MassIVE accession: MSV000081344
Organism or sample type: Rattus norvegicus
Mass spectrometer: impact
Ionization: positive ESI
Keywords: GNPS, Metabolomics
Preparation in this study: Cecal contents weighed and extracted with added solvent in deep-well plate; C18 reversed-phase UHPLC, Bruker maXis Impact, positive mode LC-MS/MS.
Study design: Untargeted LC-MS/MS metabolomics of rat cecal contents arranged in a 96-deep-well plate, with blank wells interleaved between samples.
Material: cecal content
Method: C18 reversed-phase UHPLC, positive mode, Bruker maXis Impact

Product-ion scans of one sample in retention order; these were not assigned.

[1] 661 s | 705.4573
TOP (over 70%) at m/z 117.084, 702.439, 702.100, 702.778.
HIGH (30 to 70%) at m/z 175.124, 447.273, 389.231, 157.114, 115.069, 679.427.

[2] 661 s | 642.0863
TOP (over 70%) at m/z 447.269, 621.389, 433.255, 563.348, 505.310, 117.085, 389.230, 491.291.
HIGH (30 to 70%) at m/z 489.295, 607.377.

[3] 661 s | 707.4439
TOP (over 70%) at m/z 707.443.
LOW (up to 10%) at m/z 447.267, 117.085, 679.424, 563.350, 99.075, 446.265, 410.238, 468.275, 395.230.

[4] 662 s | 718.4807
TOP (over 70%) at m/z 716.107, 117.085, 716.441, 679.429, 175.123.
HIGH (30 to 70%) at m/z 447.271, 505.308, 438.268, 490.286, 99.075.

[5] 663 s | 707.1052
TOP (over 70%) at m/z 707.105.
LOW (up to 10%) at m/z 447.269, 117.084, 679.421, 389.231, 439.253, 410.234, 563.343, 505.308, 438.263.

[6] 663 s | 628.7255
TOP (over 70%) at m/z 628.725.
LOW (up to 10%) at m/z 621.384, 447.268, 505.306, 117.083, 563.344, 175.122, 389.234, 409.244, 467.281.

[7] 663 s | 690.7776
TOP (over 70%) at m/z 687.757.
HIGH (30 to 70%) at m/z 687.421, 688.095.
MID (10 to 30%) at m/z 688.427, 117.083, 175.124, 447.267, 405.225, 475.280, 563.341.

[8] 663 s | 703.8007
TOP (over 70%) at m/z 117.084, 702.096, 505.307, 447.267, 563.341.
HIGH (30 to 70%) at m/z 157.113, 701.758, 175.123, 679.418, 681.398.

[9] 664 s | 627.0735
TOP (over 70%) at m/z 447.267, 624.054, 624.384, 621.384.
HIGH (30 to 70%) at m/z 563.344, 505.305, 117.085, 389.229, 438.265, 496.304.

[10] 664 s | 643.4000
TOP (over 70%) at m/z 643.400.
LOW (up to 10%) at m/z 433.252, 117.084, 491.289, 447.268, 607.367, 431.257, 621.382, 505.303, 563.343.

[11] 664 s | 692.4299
TOP (over 70%) at m/z 692.430.
LOW (up to 10%) at m/z 117.084, 447.269, 389.227, 563.342, 505.306, 438.263, 175.124, 475.279, 621.382.

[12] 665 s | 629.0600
TOP (over 70%) at m/z 629.059.
LOW (up to 10%) at m/z 447.266, 505.304, 467.283, 563.345, 621.378, 389.230, 409.243, 117.084, 438.263.

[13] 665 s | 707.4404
TOP (over 70%) at m/z 707.438.
LOW (up to 10%) at m/z 447.267, 439.254, 468.271, 505.305, 410.237, 563.346, 497.293, 438.263, 409.244.

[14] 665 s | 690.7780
TOP (over 70%) at m/z 117.084, 687.760.
HIGH (30 to 70%) at m/z 621.383, 679.418, 447.269, 505.305, 446.261, 157.115, 175.123, 687.422.

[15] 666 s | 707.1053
TOP (over 70%) at m/z 707.105.
LOW (up to 10%) at m/z 117.084, 447.267, 679.420, 563.346, 439.253, 621.385, 389.229, 410.234, 468.274.

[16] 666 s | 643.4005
TOP (over 70%) at m/z 643.401.
LOW (up to 10%) at m/z 563.343, 389.229, 447.268, 621.377, 505.307, 117.084, 549.330, 491.292, 431.256.

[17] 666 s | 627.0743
TOP (over 70%) at m/z 447.267, 563.346, 621.384.
HIGH (30 to 70%) at m/z 505.305, 380.225, 389.229, 409.245, 117.084, 438.264, 467.284.

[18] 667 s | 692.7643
TOP (over 70%) at m/z 692.765.
LOW (up to 10%) at m/z 447.267, 117.085, 446.261, 389.229, 417.243, 679.418, 505.308, 563.344, 475.279.

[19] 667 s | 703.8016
TOP (over 70%) at m/z 447.268, 505.303, 117.084, 439.254, 701.761, 621.382, 679.423, 563.344.
HIGH (30 to 70%) at m/z 391.209, 389.229.

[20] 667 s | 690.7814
TOP (over 70%) at m/z 117.085, 447.269, 175.124, 679.422, 505.308, 563.346, 389.232, 621.388, 475.281.
HIGH (30 to 70%) at m/z 446.263.

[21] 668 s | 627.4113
TOP (over 70%) at m/z 447.271, 505.307, 563.346, 389.230, 621.383.
HIGH (30 to 70%) at m/z 117.085, 438.266, 409.247, 380.228, 496.304.

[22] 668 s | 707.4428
TOP (over 70%) at m/z 707.443.
LOW (up to 10%) at m/z 497.294, 117.085, 439.256, 679.426, 505.310, 410.237, 447.269, 621.386, 468.276.

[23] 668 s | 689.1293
TOP (over 70%) at m/z 447.270, 117.085, 563.348.
HIGH (30 to 70%) at m/z 505.310, 389.231, 621.384, 679.426, 175.125, 475.282, 637.379.

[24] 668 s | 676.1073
TOP (over 70%) at m/z 673.088, 447.270, 117.084, 672.755, 505.311, 175.124, 673.420, 424.251, 651.390, 535.317.

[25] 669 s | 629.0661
TOP (over 70%) at m/z 629.067.
LOW (up to 10%) at m/z 447.271, 621.388, 389.233, 505.312, 563.348, 409.249, 438.268, 117.086, 467.290.

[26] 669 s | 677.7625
TOP (over 70%) at m/z 677.762.
LOW (up to 10%) at m/z 447.273, 389.233, 651.399, 117.085, 395.234, 453.274, 593.361, 505.313, 419.240.

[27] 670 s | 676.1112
TOP (over 70%) at m/z 117.085, 447.271, 419.244, 477.283, 621.392, 673.091, 453.274, 651.399.
HIGH (30 to 70%) at m/z 505.311, 175.125.

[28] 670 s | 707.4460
TOP (over 70%) at m/z 707.447.
LOW (up to 10%) at m/z 447.267, 505.311, 439.259, 117.085, 410.242, 468.277, 380.227, 449.251, 497.300.

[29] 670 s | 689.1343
TOP (over 70%) at m/z 505.311, 447.270, 389.234, 679.428, 117.085, 175.125, 621.386, 563.350.
HIGH (30 to 70%) at m/z 388.225, 446.264.

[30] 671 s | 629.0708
TOP (over 70%) at m/z 629.072.
LOW (up to 10%) at m/z 621.394, 389.235, 447.276, 563.355, 505.314, 409.251, 438.271, 467.293, 380.232.
